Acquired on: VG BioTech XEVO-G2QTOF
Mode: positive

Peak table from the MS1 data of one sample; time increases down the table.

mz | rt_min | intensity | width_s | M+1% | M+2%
546.397 | 10.93 | 3.3e2 | 2 | - | -
199.168 | 10.93 | 6.5e2 | 1 | - | -
639.290 | 10.93 | 5.4e2 | 1 | - | -
279.162 | 10.93 | 4.3e2 | 1 | - | -
658.500 | 10.93 | 2.9e2 | 1 | - | -
205.086 | 10.93 | 4.2e2 | 2 | - | -
746.569 | 10.93 | 3.0e2 | 1 | - | -
282.286 | 10.94 | 3.2e2 | 1 | - | -
606.245 | 10.94 | 6.4e2 | 1 | - | -
608.264 | 10.94 | 6.1e2 | 1 | 40 | -
354.286 | 10.94 | 6.6e2 | 1 | - | -
614.478 | 10.94 | 3.8e2 | 1 | - | -
502.371 | 10.94 | 3.5e2 | 1 | - | -
271.184 | 10.94 | 3.1e2 | 1 | - | -
133.078 | 10.94 | 2.7e2 | 1 | - | -
702.534 | 10.94 | 6.3e2 | 1 | - | -
482.402 | 10.94 | 5.3e2 | 2 | - | -
187.126 | 10.94 | 5.1e2 | 3 | - | -
354.281 | 10.94 | 5.6e2 | 1 | - | -
640.294 | 10.94 | 3.1e2 | 1 | - | -
657.293 | 10.95 | 3.7e2 | 1 | - | -
223.171 | 10.95 | 2.9e2 | 1 | - | -
251.191 | 10.95 | 2.7e2 | 1 | - | -
655.273 | 10.95 | 6.4e2 | 1 | 39 | -
570.456 | 10.95 | 5.3e2 | 3 | - | -
614.497 | 10.95 | 3.7e2 | 1 | - | -
732.549 | 10.95 | 2.9e2 | 1 | - | -
658.520 | 10.95 | 4.4e2 | 1 | - | -
133.080 | 10.95 | 3.0e2 | 1 | - | -
187.130 | 10.95 | 6.1e2 | 1 | - | -
526.437 | 10.95 | 5.1e2 | 1 | - | -
688.512 | 10.96 | 3.2e2 | 1 | - | -
482.407 | 10.96 | 6.3e2 | 2 | - | -
179.058 | 10.96 | 3.1e2 | 2 | - | -
421.356 | 10.96 | 2.8e2 | 2 | - | -
199.179 | 10.96 | 6.4e2 | 1 | - | -
688.519 | 10.96 | 4.6e2 | 1 | - | -
336.325 | 10.96 | 4.5e2 | 2 | - | -
656.274 | 10.96 | 3.4e2 | 1 | - | -
279.160 | 10.96 | 5.4e2 | 3 | - | -
205.087 | 10.96 | 4.2e2 | 1 | - | -
249.204 | 10.96 | 4.2e2 | 2 | - | -
392.287 | 10.96 | 3.5e2 | 1 | - | -
607.260 | 10.96 | 2.7e2 | 1 | - | -
207.164 | 10.97 | 3.6e2 | 1 | - | -
136.021 | 10.97 | 4.7e2 | 2 | - | -
600.476 | 10.97 | 4.5e2 | 1 | - | -
644.492 | 10.97 | 4.3e2 | 2 | 53 | -
627.648 | 10.97 | 3.1e2 | 1 | - | -
228.196 | 10.97 | 2.8e2 | 1 | - | -
333.296 | 10.98 | 3.9e2 | 1 | - | -
199.182 | 10.98 | 3.4e2 | 1 | - | -
184.170 | 10.98 | 3.0e2 | 2 | - | -
336.329 | 10.98 | 3.6e2 | 1 | - | -
212.165 | 10.98 | 5.6e2 | 2 | - | -
249.205 | 10.98 | 6.0e2 | 2 | - | -
590.424 | 10.98 | 3.1e2 | 1 | - | -
198.186 | 10.98 | 3.2e2 | 2 | - | -
155.107 | 10.98 | 3.0e2 | 2 | - | -
571.460 | 10.99 | 5.5e2 | 2 | - | -
205.084 | 10.99 | 3.3e2 | 1 | - | -
210.186 | 10.99 | 3.1e2 | 1 | - | -
170.152 | 10.99 | 2.7e2 | 1 | - | -
136.024 | 10.99 | 3.0e2 | 1 | - | -
398.323 | 10.99 | 2.8e2 | 1 | - | -
195.139 | 10.99 | 4.5e2 | 2 | - | -
546.405 | 10.99 | 4.2e2 | 1 | - | -
207.159 | 10.99 | 3.4e2 | 2 | - | -
199.186 | 10.99 | 3.1e2 | 1 | - | -
271.189 | 10.99 | 4.3e2 | 1 | - | -
212.162 | 10.99 | 3.7e2 | 1 | - | -
527.445 | 10.99 | 3.3e2 | 1 | - | -
435.293 | 10.99 | 2.9e2 | 1 | - | -
527.430 | 11.00 | 5.6e2 | 1 | - | -
195.122 | 11.00 | 3.7e2 | 1 | - | -
557.449 | 11.00 | 3.2e2 | 2 | - | -
236.174 | 11.00 | 3.0e2 | 1 | - | -
562.325 | 11.00 | 2.8e2 | 1 | - | -
133.082 | 11.00 | 3.6e2 | 1 | - | -
451.364 | 11.00 | 3.5e2 | 2 | - | -
136.018 | 11.00 | 3.0e2 | 1 | - | -
747.567 | 11.00 | 3.9e2 | 2 | - | -
599.413 | 11.00 | 3.7e2 | 2 | - | -
615.398 | 11.00 | 3.2e2 | 1 | - | -
205.083 | 11.00 | 3.2e2 | 1 | - | -
656.288 | 11.00 | 3.0e2 | 1 | - | -
598.632 | 11.00 | 2.8e2 | 1 | - | -
421.347 | 11.00 | 4.9e2 | 1 | - | -
142.098 | 11.00 | 3.6e2 | 1 | - | -
136.021 | 11.00 | 3.4e2 | 1 | - | -
655.289 | 11.00 | 3.0e2 | 1 | - | -
182.188 | 11.00 | 3.0e2 | 1 | - | -
173.155 | 11.00 | 2.8e2 | 1 | - | -
790.583 | 11.00 | 4.3e2 | 1 | - | -
407.344 | 11.00 | 4.1e2 | 1 | - | -
179.063 | 11.00 | 3.9e2 | 2 | - | -
439.380 | 11.00 | 3.1e2 | 1 | - | -
130.158 | 11.00 | 3.1e2 | 1 | - | -
473.336 | 11.00 | 2.7e2 | 1 | - | -
451.357 | 11.01 | 5.2e2 | 1 | - | -
